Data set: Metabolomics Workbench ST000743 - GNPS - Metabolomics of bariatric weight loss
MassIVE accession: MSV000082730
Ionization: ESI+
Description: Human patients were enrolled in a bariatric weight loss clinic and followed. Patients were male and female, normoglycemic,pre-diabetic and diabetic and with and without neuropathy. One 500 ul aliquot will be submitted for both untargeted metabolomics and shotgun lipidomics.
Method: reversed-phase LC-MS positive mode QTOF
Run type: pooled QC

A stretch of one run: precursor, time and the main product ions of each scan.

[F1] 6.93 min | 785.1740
184.0728 100
185.0769 10
760.5775 3
761.5862 3
782.5630 5
783.5793 4

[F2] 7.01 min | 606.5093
133.1051 3
241.1915 7
285.2343 6
285.2470 32
307.2438 5
313.2731 14
337.2711 3
337.2847 6
339.2863 18
339.3079 3
361.2812 6
571.4677 100
589.4780 55
589.5244 7

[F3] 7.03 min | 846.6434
184.0740 13
663.5375 1
787.5192 1
787.6047 2
788.6121 18
834.6401 1
846.6425 100

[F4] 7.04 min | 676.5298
184.0740 3
279.2618 3
285.2371 5
294.3171 2
313.2755 38
364.2582 13
364.2845 3
392.2920 9
436.2835 4
535.4940 4
535.5137 13
616.1763 13
616.2111 3
676.5312 100

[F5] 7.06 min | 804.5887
184.0730 13
746.6059 100

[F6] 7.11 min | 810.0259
124.9986 2
184.0730 100
626.5222 5
750.5193 5
808.0399 2

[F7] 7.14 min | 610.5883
59.0620 13
264.2675 1
311.2592 1
312.2641 1
313.2635 1
337.2797 1
338.2782 1
339.2785 1
534.5283 2
552.5425 1
574.4796 1
575.4921 14
593.5017 1
610.5885 100

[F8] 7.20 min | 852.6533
184.0725 13
794.6013 100
852.6447 96

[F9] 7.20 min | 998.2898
223.0648 1
266.9951 1
281.0491 4
297.0851 1
341.0183 5
355.0713 12
371.1010 15
429.0895 11
445.1200 10
503.1079 5
519.1418 3
741.1977 1
963.2688 10
998.2880 100

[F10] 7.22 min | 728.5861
292.2976 3
305.2818 2
337.2747 27
339.2899 100
365.3074 3
390.2771 52
392.2913 15
462.2935 4
565.5195 2
587.5406 45
710.5502 5

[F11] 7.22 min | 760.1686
125.0006 3
184.0737 100
185.0759 7

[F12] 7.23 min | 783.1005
184.0747 100
185.0748 10
355.3256 6
598.5617 13
599.5102 5
599.5538 19
602.5255 5
641.5513 22
641.5758 10
642.5599 14
723.5491 11
723.5692 19
724.5529 14
783.0941 12

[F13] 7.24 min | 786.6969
86.0975 2
125.0004 5
184.0736 100
185.0765 36
768.6483 15
784.1510 8

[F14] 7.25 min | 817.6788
184.0727 14
185.0764 1
465.3434 2
634.6039 1
655.6120 1
758.5014 1
758.6064 4
759.5575 1
759.6375 16
761.5893 4
788.0906 1
799.6766 1
817.6757 100

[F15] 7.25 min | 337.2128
59.0627 100
121.1026 2
279.0943 5
337.2154 42

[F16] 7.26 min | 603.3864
585.5603 100

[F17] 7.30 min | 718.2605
86.0930 2
184.0724 100
563.5697 4
577.5261 40
577.5844 12
579.5500 8
603.5405 21

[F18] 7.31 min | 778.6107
294.3173 3
307.3004 4
361.2739 19
387.2904 100
389.3044 2
392.2933 46
418.3075 14
466.3276 2
510.2961 7
637.5565 45
760.5673 5

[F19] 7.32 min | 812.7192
125.0000 5
184.0731 100
185.0759 34
794.6635 16
810.0767 10

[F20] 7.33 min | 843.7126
184.0731 18
785.5701 2
785.6545 100
787.6114 9

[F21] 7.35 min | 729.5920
184.0744 4
307.2944 5
308.3040 5
337.2747 100
338.2776 99
339.2908 7
340.2956 5
392.2946 52
393.2967 49
460.2838 8
461.2863 9
587.5418 6
588.5455 61
711.5547 8

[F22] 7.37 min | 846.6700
184.0731 11
788.6194 100
846.6600 43

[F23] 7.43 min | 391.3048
71.0867 3
113.1320 3
149.0231 100
167.0332 12
261.1498 2
279.1606 7

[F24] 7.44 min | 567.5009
236.2382 12
237.2370 15
264.2714 14
265.2728 14
282.2749 3
283.2858 4
285.2470 7
313.2743 8
339.2933 8
531.5333 11
547.8112 5
549.4867 34
549.5445 100
567.5078 3

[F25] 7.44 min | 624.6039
59.0625 8
283.2602 3
327.2489 7
339.2851 4
381.2934 3
435.3542 9
463.3856 10
491.4091 3
519.4464 4
575.5561 3
589.5013 9
589.5184 30
607.5279 5
624.6002 100

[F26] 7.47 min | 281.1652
123.0339 4
149.0230 60
150.0264 81
151.0285 100
205.0904 5
206.0896 8
207.0917 19
281.1668 17

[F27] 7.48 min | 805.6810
184.0728 13
622.4896 1
622.6046 1
746.6070 1
747.6130 2
795.6266 1
796.6476 1
805.6718 100

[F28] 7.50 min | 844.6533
184.0732 10
661.5460 4
664.6240 9
682.6362 22
785.5482 28
786.6034 100

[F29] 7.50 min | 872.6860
184.0733 11
814.6353 100

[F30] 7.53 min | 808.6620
146.9805 3
184.0728 35
262.2533 11
264.2666 10
603.5331 6
603.5574 3
610.5969 12
625.5201 47
628.6049 42
646.6227 5
736.5724 5
749.5084 81
790.6576 100
795.6387 11

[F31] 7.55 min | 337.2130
57.0338 5
59.0630 100
67.0587 5
81.0703 9
83.0888 6
93.0734 4
109.1029 4
119.0831 8
121.0993 7
147.1161 4
245.2191 4
263.2366 7
279.0963 13
337.2108 52

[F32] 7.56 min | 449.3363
59.0629 48
83.0846 1
162.9444 3
222.0198 8
262.2514 3
301.2023 3
410.2997 15
410.8311 2
417.9796 3
419.3101 41
419.8135 8
449.3389 100

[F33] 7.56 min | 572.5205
299.2602 32
313.2735 31
327.2879 3
537.4892 100
555.4820 3
555.5103 3
572.5259 31

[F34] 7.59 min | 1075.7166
355.0710 3
356.0735 2
357.0652 3
373.1005 2
413.2639 13
431.0816 2
685.4354 94
1040.2751 3
1041.2966 2
1075.7098 100

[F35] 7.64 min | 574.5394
149.0220 49
205.0859 46
255.2235 7
255.2385 15
269.2433 10
279.1558 69
279.1842 8
283.2639 68
296.1842 6
539.4918 27
539.5189 9
557.4349 6
557.5159 30
574.5376 100

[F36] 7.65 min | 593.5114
245.2204 4
311.2621 2
313.2710 22
337.2662 7
339.2979 7
575.5086 100
593.5027 21

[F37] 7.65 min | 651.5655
59.0641 11
518.4296 5
634.6077 7
651.5619 100

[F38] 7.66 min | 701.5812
59.0616 11
137.0694 4
184.0716 100
603.5311 18

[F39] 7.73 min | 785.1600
125.0033 4
184.0747 100
185.0741 7
726.5301 4
767.6328 3
767.6465 4
783.0957 4

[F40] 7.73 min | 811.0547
184.0737 6
626.5825 8
627.5883 59
750.5812 9
751.5814 100
752.5829 4

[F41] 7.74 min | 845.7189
184.0733 16
787.6700 100
845.7200 26

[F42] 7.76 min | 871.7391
184.0732 13
813.6854 100
871.7326 20

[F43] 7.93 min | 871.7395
184.0731 13
811.6677 4
813.6847 100
871.7317 28

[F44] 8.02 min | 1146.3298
281.0536 2
341.0150 3
355.0719 12
371.0950 9
371.1169 5
429.0835 7
429.0976 3
445.1213 10
519.1394 3
577.1033 3
1111.2637 4
1111.2998 2
1111.3313 3
1146.3196 100

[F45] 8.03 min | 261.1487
98.9761 100
99.9803 33
140.0029 54
141.0042 22
158.9925 11
159.0240 46
226.1744 54

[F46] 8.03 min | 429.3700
137.0948 3
149.0984 3
163.1055 4
165.0901 29
177.0901 2
191.1023 2
205.1196 7
215.1461 2
219.1417 3
285.2097 2
289.2306 2
345.2705 1
383.3362 2
429.3713 100

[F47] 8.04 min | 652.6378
59.0623 14
355.2845 97
379.2898 56
381.3076 23
383.3196 11
407.3214 20
519.4456 16
547.4638 38
575.5058 29
603.5656 23
617.5554 100
634.6042 38
634.6504 13
643.5405 15

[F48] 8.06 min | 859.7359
184.0723 13
800.5435 2
801.6868 100

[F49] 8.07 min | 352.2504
59.0634 4
74.0983 100
86.0959 5
275.1052 3
279.0836 3
279.0969 4
352.2509 54

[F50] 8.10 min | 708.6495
88.1134 100
262.2527 11
430.2352 13
495.2659 23
551.3065 11
551.3306 11
602.5914 35
603.6091 11
607.3997 24
620.5981 16
648.4612 14
663.4523 83
667.2286 25
691.5127 14

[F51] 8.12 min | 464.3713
74.0974 93
171.1310 10
223.0551 5
343.0171 14
413.8245 11
429.0735 11
434.3404 25
447.3480 27
464.3659 100

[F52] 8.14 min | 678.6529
59.0628 6
370.3423 3
379.2866 9
381.3007 14
383.3204 5
407.3228 5
545.4510 4
573.4786 4
580.5405 12
601.5137 3
660.6097 3
661.5023 5
661.5535 4
678.6543 100

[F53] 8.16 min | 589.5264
59.0632 23
589.5338 100

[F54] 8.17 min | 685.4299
59.0634 28
341.0143 95
355.0747 45
369.3515 41
429.0981 100
430.0714 38
430.0880 50

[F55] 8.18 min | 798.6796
149.0214 3
184.0705 8
250.2521 7
264.2659 13
279.1609 3
391.2872 17
593.5980 5
600.6148 8
618.6247 36
636.6389 6
739.5729 14
763.6485 4
780.6733 100
781.5482 6

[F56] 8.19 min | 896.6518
184.0739 7
264.0489 3
618.5983 3
655.6213 3
779.6227 9
837.5704 5
837.5853 4
837.6548 3
837.6782 2
838.6094 9
838.6693 54
839.6708 2
861.7335 3
896.6511 100

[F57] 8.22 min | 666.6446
59.0626 4
263.2365 1
264.2690 3
282.2793 1
311.2941 1
337.2740 3
369.3426 7
590.5842 2
630.6026 3
631.5624 26
648.6088 6
648.6375 15
649.5749 2
666.6454 100

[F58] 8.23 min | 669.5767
59.0646 13
633.5850 2
652.6063 3
669.5841 100

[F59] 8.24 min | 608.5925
236.2375 28
250.2508 7
254.2505 5
268.2644 2
560.5728 4
572.5829 11
590.5876 100
608.6006 26

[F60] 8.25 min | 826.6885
184.0728 29
632.6304 2
654.6181 11
767.5851 2
778.6050 20
815.6980 100
816.6963 4
